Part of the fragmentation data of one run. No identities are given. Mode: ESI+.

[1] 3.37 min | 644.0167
top (above 70% of base peak): 644.0114. mid (10-30%): 641.0060. low (below 10%): 156.9988,248.0230,256.1760,278.9055,523.8428,539.5820,582.0010,602.0184.

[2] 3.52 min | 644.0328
top (above 70% of base peak): 641.0073. high (30-70%): 602.0135. mid (10-30%): 186.1662,307.9534,334.9537,354.8754,427.2173,522.0527,535.1189,580.0593.

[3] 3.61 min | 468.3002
top (above 70% of base peak): 468.3048. mid (10-30%): 110.0722,204.1797,223.1435,279.1140,337.2560,345.1519,348.0585,410.3390,420.8827.

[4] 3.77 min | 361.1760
top (above 70% of base peak): 297.1232,361.1795. high (30-70%): 255.1113,315.1328. mid (10-30%): 85.0273,136.0739,285.1239,298.1236,316.1462,343.1698.

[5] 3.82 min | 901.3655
top (above 70% of base peak): 901.3642. mid (10-30%): 177.0549,582.2074,595.2053,609.2168,899.2893. low (below 10%): 244.1262,331.0728,471.0323,899.3622.

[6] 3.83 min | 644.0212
top (above 70% of base peak): 644.0117. mid (10-30%): 141.0184,159.1188,297.9131,350.8929,368.9380,520.9252,602.0137,606.6706,641.0049.

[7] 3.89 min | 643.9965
top (above 70% of base peak): 512.9293,602.0308,641.0059. high (30-70%): 140.0680,353.9644,383.3027,388.6517,477.9875,554.9953,641.1972.

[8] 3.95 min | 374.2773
top (above 70% of base peak): 355.2639. high (30-70%): 356.2672. mid (10-30%): 213.1666,374.2792. low (below 10%): 131.0864,133.1004,145.0994,171.1189,233.1539,247.1662.

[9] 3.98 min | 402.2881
top (above 70% of base peak): 402.2841. mid (10-30%): 133.9707,155.1438,178.1392,249.8240,337.2037,367.0062,367.2986,373.0123,400.2769.

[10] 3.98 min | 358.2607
top (above 70% of base peak): 358.2606. mid (10-30%): 137.1325,356.2356. low (below 10%): 93.0712,221.0372,307.0504,328.8945,329.0832,356.1711,356.2821.

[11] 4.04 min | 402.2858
top (above 70% of base peak): 402.2903. mid (10-30%): 359.7985,375.7773,377.9979,382.0180. low (below 10%): 117.0605,133.9695,163.1463,233.0340,350.9490.

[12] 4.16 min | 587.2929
top (above 70% of base peak): 587.2869. high (30-70%): 343.1678,344.1730,462.2051,463.2077. mid (10-30%): 331.1601,346.1948,404.1980,464.2201,585.2689.

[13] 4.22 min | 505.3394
top (above 70% of base peak): 505.3368. mid (10-30%): 415.1428. low (below 10%): 248.0217,253.1423,270.0653,302.9165,327.0806,329.1960,396.9677,490.2510.

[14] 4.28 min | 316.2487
top (above 70% of base peak): 316.2517. high (30-70%): 85.0275,149.0585. mid (10-30%): 150.0642. low (below 10%): 204.0310,253.1337,257.1801,261.0708,293.9683,314.2323.

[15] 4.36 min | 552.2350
top (above 70% of base peak): 529.2119. high (30-70%): 413.2365,511.1996,530.2170. mid (10-30%): 395.2317,431.2432,493.1826. low (below 10%): 166.0764,414.2353,432.2470.

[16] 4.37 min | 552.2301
top (above 70% of base peak): 529.2133. high (30-70%): 413.2357,511.2012,530.2141. mid (10-30%): 395.2262,414.2397,431.2428,493.1921,512.2073,531.2139.

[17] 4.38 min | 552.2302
top (above 70% of base peak): 529.2087. high (30-70%): 413.2363,511.1966,530.2194. mid (10-30%): 395.2265,414.2449,431.2428,449.2543,493.1921,531.2088.

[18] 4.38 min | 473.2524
top (above 70% of base peak): 357.2781. mid (10-30%): 177.1246,189.1642,358.2816,375.2915. low (below 10%): 149.1358,181.1192,205.8058,377.2924,427.0469.

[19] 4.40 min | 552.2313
top (above 70% of base peak): 529.2138. high (30-70%): 413.2343,511.2025. mid (10-30%): 395.2252,431.2462,493.1978,512.2107,530.2151,531.2105. low (below 10%): 547.2333.

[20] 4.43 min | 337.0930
top (above 70% of base peak): 335.2236. high (30-70%): 133.1007,138.0888,177.1322,181.0885,192.0744,193.0669,212.8910,241.0230,311.0937.

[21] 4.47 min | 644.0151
top (above 70% of base peak): 644.0103. mid (10-30%): 641.0026. low (below 10%): 153.0576,358.9444,383.1140,393.0863,395.2279,602.0132,621.1909,641.5033.

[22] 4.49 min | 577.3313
top (above 70% of base peak): 577.3276. mid (10-30%): 140.0679,257.0486,260.0584,443.9866,496.5856,544.7630,550.4763,574.3294,575.1658.

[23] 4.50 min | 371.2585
top (above 70% of base peak): 349.0081. high (30-70%): 119.0862,138.9907,161.1359,211.1495,247.9328,318.0058,344.2003,358.0162,360.0161.

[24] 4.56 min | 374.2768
top (above 70% of base peak): 355.2634. high (30-70%): 356.2681. mid (10-30%): 245.1563,374.2769. low (below 10%): 145.0995,185.1330,199.1469,213.1658,239.1797,337.2505.

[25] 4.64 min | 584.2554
top (above 70% of base peak): 297.1245. high (30-70%): 209.1091,298.1263. mid (10-30%): 95.0843,239.1220,299.1359,390.1833,445.1927,494.1957,558.0186.

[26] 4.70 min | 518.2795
top (above 70% of base peak): 467.2729. high (30-70%): 413.2353,431.2480,449.2590,495.2700. mid (10-30%): 395.2333,401.3392,432.2533,481.3004,496.2613.

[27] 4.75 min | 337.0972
top (above 70% of base peak): 134.0226,273.9124,328.1727,335.2005. high (30-70%): 185.0483,258.2499,268.0394,277.1517,284.9446,296.1474.

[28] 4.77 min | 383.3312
top (above 70% of base peak): 95.0851,183.1724,371.0269. high (30-70%): 85.0293,109.1017,252.1445,343.1115,360.2651,366.1587,381.2291.

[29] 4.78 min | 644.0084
top (above 70% of base peak): 644.0127. mid (10-30%): 640.9995. low (below 10%): 155.9869,232.1505,528.0543,554.7675,581.2297,614.3057,625.2796,641.3786.

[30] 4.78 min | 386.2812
top (above 70% of base peak): 109.1021,123.1159,183.1763. high (30-70%): 83.0870,165.1660. mid (10-30%): 84.9903,151.0098,203.9256,215.0241,273.0756.

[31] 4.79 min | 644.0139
top (above 70% of base peak): 644.0071. mid (10-30%): 412.8403,613.6389. low (below 10%): 98.9865,167.1042,224.9652,380.2359,536.0715,545.2728,619.0549.

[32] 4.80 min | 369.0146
top (above 70% of base peak): 139.1118,149.1344,198.9204,331.9536,339.0019,349.0027. high (30-70%): 130.0756,134.9243,136.0080,300.9435.

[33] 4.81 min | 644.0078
top (above 70% of base peak): 644.0101. mid (10-30%): 419.9737,516.1549,590.1199,641.0081. low (below 10%): 216.1794,295.2219,398.9841,491.0709,509.9234.

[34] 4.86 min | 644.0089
top (above 70% of base peak): 644.0136. mid (10-30%): 421.0499,640.9912. low (below 10%): 139.1115,233.9882,297.8976,368.3491,409.9525,567.0167,631.5094.

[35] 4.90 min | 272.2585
top (above 70% of base peak): 272.2615. mid (10-30%): 249.9916,254.2467. low (below 10%): 95.0199,97.9652,107.0840,133.9561,192.9469,238.0312,255.1234.

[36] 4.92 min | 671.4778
top (above 70% of base peak): 373.2271. high (30-70%): 671.4772. mid (10-30%): 337.2062,355.2173,374.2310. low (below 10%): 261.1026,319.1958,338.2128,356.2177,391.2354.

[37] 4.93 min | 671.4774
top (above 70% of base peak): 373.2256. high (30-70%): 671.4772. mid (10-30%): 337.2076,355.2153,374.2306. low (below 10%): 319.1916,338.2067,356.2166,375.2287,391.2363.

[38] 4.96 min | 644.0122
top (above 70% of base peak): 644.0070. mid (10-30%): 641.5117,642.4098. low (below 10%): 232.9947,313.1025,484.6996,536.1483,553.2516,558.0144,640.9975.

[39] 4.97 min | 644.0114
top (above 70% of base peak): 644.0128. mid (10-30%): 242.0314,301.1497,373.1769,446.9697,534.4957,625.3940,642.3976. low (below 10%): 462.1163,607.5445.

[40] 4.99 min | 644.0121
top (above 70% of base peak): 644.0122. mid (10-30%): 169.1354,206.1024,281.0436,298.0019,576.8066,597.1073,603.0376,618.3422,642.3918.

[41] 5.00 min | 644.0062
top (above 70% of base peak): 644.0128. mid (10-30%): 154.9303,203.0214,351.1695,361.0914,466.4026,480.0320,538.0587,622.0444,642.4248.

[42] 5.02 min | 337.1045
top (above 70% of base peak): 337.1048. mid (10-30%): 335.2315. low (below 10%): 151.1114,173.9930,198.1735,233.0636,235.1216,241.9151,305.2924,325.2525.

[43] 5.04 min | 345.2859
top (above 70% of base peak): 85.0265. high (30-70%): 163.0744,343.1294. mid (10-30%): 149.0579,173.0631,251.0580,270.9258,285.2066,301.1232,302.9748.

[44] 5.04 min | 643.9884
top (above 70% of base peak): 317.0175,495.9998,501.1524,602.0370. high (30-70%): 138.0111,187.1471,513.4492,530.2068,558.9877,629.7070.

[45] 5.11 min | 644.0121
top (above 70% of base peak): 644.0136. mid (10-30%): 281.0852,603.1206. low (below 10%): 212.1167,256.9323,393.9399,398.0652,457.0338,473.9314,605.6340.

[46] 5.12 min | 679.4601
top (above 70% of base peak): 679.4609. mid (10-30%): 184.0727,621.9502. low (below 10%): 265.9379,347.1006,378.8251,508.2586,560.9198,569.0381,619.9457.

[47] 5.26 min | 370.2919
top (above 70% of base peak): 370.2948. high (30-70%): 268.2649,349.0053. mid (10-30%): 85.0261,192.0464,247.9335,310.1877,311.2312,359.0318,360.0139.

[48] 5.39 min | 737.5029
top (above 70% of base peak): 737.5060. mid (10-30%): 184.0746,735.5774. low (below 10%): 185.0756,274.9677,294.8883,545.0875,623.0162,640.1019,715.0589.

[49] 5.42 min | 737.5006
top (above 70% of base peak): 737.5006. low (below 10%): 124.9987,184.0763,299.9566,344.8724,402.0144,467.3827,587.7274,700.4797,735.1345.

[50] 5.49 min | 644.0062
top (above 70% of base peak): 644.0154. mid (10-30%): 165.0901,180.9438. low (below 10%): 174.9763,290.9362,469.0516,527.3383,578.0969,600.8896,641.0214.

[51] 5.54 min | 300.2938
top (above 70% of base peak): 282.2795. mid (10-30%): 83.0880,252.2661,264.2686,283.2811,300.2950. low (below 10%): 96.0713,232.9191,284.2869,291.0593.

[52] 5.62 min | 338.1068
top (above 70% of base peak): 338.1075. high (30-70%): 227.1194,250.9164,331.2280. mid (10-30%): 84.0434,216.8880,225.0989,262.9174,276.2516,315.0752.

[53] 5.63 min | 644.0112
top (above 70% of base peak): 644.0115. mid (10-30%): 278.9229,539.2703,540.2708,580.3268,628.6484,641.5042. low (below 10%): 319.2039,579.6082,589.2392.

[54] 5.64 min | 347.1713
top (above 70% of base peak): 347.1758. mid (10-30%): 333.9959. low (below 10%): 101.0591,201.9973,213.0604,218.0848,273.1356,335.2118,339.6518,343.0649.

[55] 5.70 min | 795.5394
top (above 70% of base peak): 795.5441. low (below 10%): 178.9786,355.2702,384.1978,431.0816,477.9987,523.0468,714.0266,737.1486,755.3525.

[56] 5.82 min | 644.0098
top (above 70% of base peak): 644.0079. mid (10-30%): 136.9113,172.9510,207.0054,317.0598,371.0613,414.0305,539.2695,559.2885,580.2983.

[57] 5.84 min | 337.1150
top (above 70% of base peak): 121.0995,130.0986,132.0057,169.0172,201.0932,215.9059,291.1192,297.0771,312.2671,317.2477.

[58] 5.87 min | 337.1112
top (above 70% of base peak): 337.1077. low (below 10%): 125.0815,188.0569,228.0138,228.9317,245.0733,254.1948,262.1857,262.2443,281.2474.

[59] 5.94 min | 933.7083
top (above 70% of base peak): 355.2153,635.4545. high (30-70%): 337.2038,636.4541. mid (10-30%): 343.2232,356.2180,637.4713. low (below 10%): 211.1430,319.1976,327.0862.

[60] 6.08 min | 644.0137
top (above 70% of base peak): 644.0123. mid (10-30%): 136.9208,243.0271,313.9042,317.0584,335.0006,404.0379,550.1860,586.2158,622.0361.

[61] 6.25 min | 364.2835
top (above 70% of base peak): 364.2821. low (below 10%): 105.0390,154.0439,155.0193,175.1109,221.8559,225.1180,318.9441,352.9622,362.2715.

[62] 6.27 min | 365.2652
top (above 70% of base peak): 365.2699. mid (10-30%): 196.9505,363.2215. low (below 10%): 180.9523,190.1049,213.1188,244.1313,264.2353,267.9928,297.1216.

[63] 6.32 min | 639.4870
top (above 70% of base peak): 339.2218,357.2326,639.4894. high (30-70%): 375.2432. mid (10-30%): 321.2116,340.2267,358.2327. low (below 10%): 322.2124,341.2180,376.2436.

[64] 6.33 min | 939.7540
top (above 70% of base peak): 639.4880. high (30-70%): 339.2213,357.2319,640.4914. mid (10-30%): 375.2420. low (below 10%): 321.2106,340.2242,345.2375,358.2347,641.4950.

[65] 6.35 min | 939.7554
top (above 70% of base peak): 639.4874. high (30-70%): 339.2212,357.2324,640.4917. mid (10-30%): 375.2419,641.4941. low (below 10%): 321.2119,340.2258,345.2369,358.2338.

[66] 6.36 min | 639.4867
top (above 70% of base peak): 339.2206,639.4897. high (30-70%): 357.2343,375.2416. mid (10-30%): 321.2126,358.2389,636.3624. low (below 10%): 319.2208,341.2217,376.2427.

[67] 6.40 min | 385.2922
top (above 70% of base peak): 385.2949. mid (10-30%): 121.1060,129.0898,153.1605,251.9193,294.1594,305.2236,326.1466,375.2453,381.1133.

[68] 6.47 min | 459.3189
top (above 70% of base peak): 459.3177. high (30-70%): 154.0467. low (below 10%): 75.9463,83.0854,165.0939,271.9658,306.2768,326.1322,401.1704,444.9175.

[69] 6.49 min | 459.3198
top (above 70% of base peak): 459.3207. high (30-70%): 154.0482. mid (10-30%): 343.2216,355.2119,452.3499. low (below 10%): 155.0515,274.9168,344.2260,373.2381,414.1616.

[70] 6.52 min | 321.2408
top (above 70% of base peak): 321.2391. mid (10-30%): 219.0214,227.0918. low (below 10%): 194.9047,222.8945,234.9998,253.0524,287.0266,310.6962,319.1756.

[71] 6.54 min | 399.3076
top (above 70% of base peak): 399.3078. mid (10-30%): 85.0276. low (below 10%): 135.0461,233.8992,255.1434,276.9278,311.3394,347.1186,366.9904,387.9531.

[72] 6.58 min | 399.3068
top (above 70% of base peak): 85.0262,339.2239,377.9989. high (30-70%): 124.9158,185.1318,258.0763,291.1665,338.1235,344.2257,363.0172.

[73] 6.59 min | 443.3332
top (above 70% of base peak): 443.3324. low (below 10%): 137.1323,168.0406,175.1395,189.0716,232.0985,238.0454,309.1244,325.9059,441.3179.

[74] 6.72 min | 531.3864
top (above 70% of base peak): 531.3863. low (below 10%): 122.0990,124.9886,137.0987,289.9525,337.2038,414.3165,516.2855,529.2442,529.3883.

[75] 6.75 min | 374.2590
top (above 70% of base peak): 374.2596. mid (10-30%): 149.0132,337.2092. low (below 10%): 81.0692,109.1035,131.0016,245.2265,263.2353,337.2743,355.2191.

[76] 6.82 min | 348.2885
top (above 70% of base peak): 348.2848. mid (10-30%): 267.1642,303.1881. low (below 10%): 151.0976,204.9423,228.8858,245.0418,286.1656,334.1300,346.2768.

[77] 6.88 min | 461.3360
top (above 70% of base peak): 461.3316. mid (10-30%): 154.0475,459.2686. low (below 10%): 99.0426,195.0768,294.3118,313.8799,315.2563,388.7438,415.2687.

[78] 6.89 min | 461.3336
top (above 70% of base peak): 461.3344. mid (10-30%): 178.0464. low (below 10%): 85.0232,163.1209,165.0964,263.0780,398.3266,402.1786,443.3521,451.1811.

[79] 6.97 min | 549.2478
top (above 70% of base peak): 549.2501. mid (10-30%): 184.0706,342.3069,521.2583,534.2616,546.3538,547.3611. low (below 10%): 405.2101,417.1749,546.4547.

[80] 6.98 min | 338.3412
top (above 70% of base peak): 338.3398. high (30-70%): 121.1010,125.0214,184.0719,206.1862,294.1870,311.1916,326.2423,335.1310,336.1909.

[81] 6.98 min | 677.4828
top (above 70% of base peak): 677.4804. high (30-70%): 184.0709. mid (10-30%): 185.0779,538.5050. low (below 10%): 280.3100,402.1972,405.7727,520.5093,619.8586,675.5412.

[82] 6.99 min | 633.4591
top (above 70% of base peak): 633.4518. mid (10-30%): 247.1355,380.1488. low (below 10%): 165.1032,186.0749,204.0810,488.3003,591.7574,613.0070,630.4703.

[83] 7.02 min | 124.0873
top (above 70% of base peak): 124.0869. low (below 10%): 84.9590.

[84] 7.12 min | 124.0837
top (above 70% of base peak): 124.0873. low (below 10%): 79.0543,83.0614,84.0546,107.0618.

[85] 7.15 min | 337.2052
top (above 70% of base peak): 189.0022,337.2016. high (30-70%): 171.0312,183.0731,195.0845,267.0857,277.1523,282.1042,333.7139,335.1648.

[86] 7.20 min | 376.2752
top (above 70% of base peak): 376.2711. high (30-70%): 339.2164,339.3139,357.2239. mid (10-30%): 89.0589,131.0827,232.0242,262.1892,321.2025,335.1610.

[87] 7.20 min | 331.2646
top (above 70% of base peak): 331.2666. mid (10-30%): 81.0687,105.0694,108.0533,109.1029,161.1319,175.1430,218.9679,247.1730,329.1513.

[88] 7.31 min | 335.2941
top (above 70% of base peak): 76.0396,179.1594,298.9899. high (30-70%): 107.9681,254.9788,257.0678,301.1222,309.0919.

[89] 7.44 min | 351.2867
top (above 70% of base peak): 351.2887. mid (10-30%): 184.0734,331.2967. low (below 10%): 75.0243,85.0436,93.0346,125.0021,224.1703,331.2365,349.3375.

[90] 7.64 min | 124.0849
top (above 70% of base peak): 124.0872. low (below 10%): 95.0573,100.9494.

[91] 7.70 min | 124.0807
top (above 70% of base peak): 83.0603.

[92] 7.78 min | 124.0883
top (above 70% of base peak): 124.0865. low (below 10%): 82.0659.

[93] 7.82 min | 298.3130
top (above 70% of base peak): 256.2580. high (30-70%): 83.0860,154.1334,162.9091,164.0710,184.8883,281.1108.

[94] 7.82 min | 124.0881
top (above 70% of base peak): 124.0876. low (below 10%): 83.0579,107.0637,115.9675,116.9711.

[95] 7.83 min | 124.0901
top (above 70% of base peak): 80.0488.

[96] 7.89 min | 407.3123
top (above 70% of base peak): 407.3145. mid (10-30%): 82.9240,90.9781,184.0752,195.1174,365.2104,400.2296. low (below 10%): 115.0745,133.9685,263.2244.

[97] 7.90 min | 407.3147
top (above 70% of base peak): 407.3134. mid (10-30%): 305.2442. low (below 10%): 86.0937,150.9789,155.0094,192.0152,337.0964,385.2061,405.1629,405.2272.

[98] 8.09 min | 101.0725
top (above 70% of base peak): 101.0705. mid (10-30%): 83.0824.

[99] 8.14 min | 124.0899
top (above 70% of base peak): 124.0862. low (below 10%): 107.0610,115.9596.

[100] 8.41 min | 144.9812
top (above 70% of base peak): 121.9655. mid (10-30%): 123.9653,144.9808. low (below 10%): 98.9526,103.0368,116.9734,122.9566,131.9581,133.9637.

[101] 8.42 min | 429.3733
top (above 70% of base peak): 429.3770. mid (10-30%): 226.9510,427.3013. low (below 10%): 144.1052,157.1065,158.9635,197.1332,398.1509,409.3804,411.3556.

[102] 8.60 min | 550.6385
top (above 70% of base peak): 298.3470. high (30-70%): 81.0738,117.0640,184.8890,191.9357,284.8159,333.2592,523.1052,531.5170,536.5015.

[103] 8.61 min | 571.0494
top (above 70% of base peak): 571.0499. mid (10-30%): 200.1204,352.8044,550.6846,568.5341,568.5629,568.7619. low (below 10%): 265.2767,300.8692,400.7392.

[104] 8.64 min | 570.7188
top (above 70% of base peak): 570.7188. high (30-70%): 568.5640. mid (10-30%): 187.1374,227.8163,267.1865,300.2848,364.9485,369.0489,563.3816. low (below 10%): 551.3877.

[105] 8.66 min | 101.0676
top (above 70% of base peak): 101.0683. mid (10-30%): 100.1126,100.5101.

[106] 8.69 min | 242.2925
top (above 70% of base peak): 85.1007. high (30-70%): 83.0849,122.0536,175.9559,184.8906,193.0061,206.1975,226.1764,228.8920.

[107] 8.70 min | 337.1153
top (above 70% of base peak): 168.0406,169.0262,200.9546,215.0513,225.0945,308.8691. high (30-70%): 123.0726,191.0690,335.0556,335.1815.

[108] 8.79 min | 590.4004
top (above 70% of base peak): 587.5485,590.4061. high (30-70%): 264.2672,588.5519. mid (10-30%): 90.9777,226.9533,236.2425,576.5693. low (below 10%): 282.2789,526.7278.

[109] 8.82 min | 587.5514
top (above 70% of base peak): 587.5571. low (below 10%): 144.0687,208.9133,229.9491,244.1807,253.1197,302.6997,416.7728,474.2183,500.4173.

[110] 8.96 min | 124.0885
top (above 70% of base peak): 124.0868. low (below 10%): 83.0591,102.9618,108.0794,116.9722.

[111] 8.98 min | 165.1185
top (above 70% of base peak): 124.0871. mid (10-30%): 119.9767,148.0877. low (below 10%): 80.9476,83.0613,123.0768,125.0766,125.0926,131.9677,147.0917.

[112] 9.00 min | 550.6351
top (above 70% of base peak): 550.6295. mid (10-30%): 298.3490. low (below 10%): 125.1297,262.2529,282.2971,287.1874,334.0392,366.1707,398.3769,508.9994.

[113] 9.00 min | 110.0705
top (above 70% of base peak): 88.0027,106.0139. high (30-70%): 97.0093,110.0733. mid (10-30%): 87.9481,98.0097,104.0170. low (below 10%): 81.0434.

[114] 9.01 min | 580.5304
top (above 70% of base peak): 580.5369. high (30-70%): 190.9074,282.2783,562.5216,578.4972. mid (10-30%): 263.2362,264.2652,265.2591,281.2518,577.5007.

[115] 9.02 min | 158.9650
top (above 70% of base peak): 90.9771. low (below 10%): 132.0566.

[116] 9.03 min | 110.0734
top (above 70% of base peak): 97.0097. high (30-70%): 106.0136,110.0714. mid (10-30%): 88.0023,107.0086.

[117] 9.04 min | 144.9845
top (above 70% of base peak): 121.9655. mid (10-30%): 123.9662,144.9829. low (below 10%): 116.9706,122.9718,131.9597.

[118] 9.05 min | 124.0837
top (above 70% of base peak): 124.0864. low (below 10%): 83.0595,84.0547,115.9642.

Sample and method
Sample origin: Homo sapiens
Acquired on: impact
Clinical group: healthy
Method: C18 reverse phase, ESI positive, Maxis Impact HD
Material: feces
Extract: ethanol-water (9:1)
Time: day 18
Data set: Malawi Legume Study
